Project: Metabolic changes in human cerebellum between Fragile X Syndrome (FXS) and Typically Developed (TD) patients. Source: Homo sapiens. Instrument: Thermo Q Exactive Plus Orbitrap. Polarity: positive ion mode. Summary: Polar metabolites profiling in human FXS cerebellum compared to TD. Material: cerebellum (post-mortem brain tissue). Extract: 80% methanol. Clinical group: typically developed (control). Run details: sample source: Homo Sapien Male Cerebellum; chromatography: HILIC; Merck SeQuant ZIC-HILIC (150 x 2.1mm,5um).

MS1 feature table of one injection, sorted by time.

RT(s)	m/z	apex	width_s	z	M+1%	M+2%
954	316.285	2.4e4	16	-	-	-
954	300.253	2.4e4	22	-	-	-
954	227.200	2.3e4	16	-	-	-
954	128.144	2.3e4	25	-	-	-
955	137.025	2.5e4	35	-	-	-
957	157.086	3.0e4	16	-	-	-
957	143.011	2.9e4	19	-	-	-
957	98.060	2.4e4	35	-	-	-
957	173.165	2.0e4	16	-	-	-
957	238.952	1.9e4	12	-	-	-
958	158.992	2.9e4	28	-	-	-
958	182.190	2.4e4	7	-	-	-
958	255.195	1.9e4	13	-	-	-
960	760.217	4.6e4	13	-	-	-
960	82.014	3.5e4	161	-	-	-
960	759.221	3.2e4	29	-	-	-
960	166.046	3.1e4	33	-	-	-
960	140.996	2.3e4	12	-	-	-
960	151.087	2.2e4	15	-	-	-
960	190.050	2.1e4	22	-	-	-
960	232.154	1.9e4	10	-	-	-
960	399.250	1.7e4	6	-	-	-
961	174.112	3.5e4	16	-	-	-
961	309.041	2.4e4	32	-	-	-
961	196.876	2.3e4	20	-	-	-
961	120.066	2.0e4	15	-	-	-
963	204.123	2.9e4	12	-	-	-
963	115.095	2.8e4	77	-	-	-
963	182.009	2.5e4	31	-	-	-
963	176.092	2.5e4	15	-	-	-
964	81.070	2.9e4	115	-	-	-
966	195.138	3.0e4	166	-	-	-
966	420.332	2.4e4	16	-	-	-
966	437.345	2.3e4	13	-	-	-
966	222.149	2.0e4	17	-	-	-
966	159.149	2.0e4	22	-	-	-
967	198.149	2.7e4	20	-	-	-
967	252.144	2.0e4	12	-	-	-
969	126.066	2.1e4	20	-	-	-
970	171.143	2.5e4	9	-	-	-
970	230.139	2.0e4	16	-	-	-
971	116.976	2.9e4	12	-	-	-
973	753.517	2.3e4	23	-	-	-
973	137.071	2.2e4	9	-	-	-
973	121.101	2.0e4	20	-	-	-
974	120.102	3.2e4	13	-	-	-
974	216.878	2.9e4	36	-	-	-
974	158.992	2.9e4	13	-	-	-
974	227.200	2.6e4	10	-	-	-
974	759.223	2.3e4	7	-	-	-
974	274.274	2.0e4	9	-	-	-
976	137.025	2.4e4	13	-	-	-
976	141.051	2.1e4	9	-	-	-
976	169.097	2.1e4	12	-	-	-
977	119.090	2.3e4	9	-	-	-
977	225.185	2.3e4	28	-	-	-
977	278.898	2.3e4	6	-	-	-
977	160.181	1.9e4	12	-	-	-
979	228.123	2.4e4	9	-	-	-
980	98.060	2.0e4	10	-	-	-
980	342.801	1.9e4	10	-	-	-
983	362.023	2.3e4	9	-	-	-
983	107.086	2.3e4	13	-	-	-
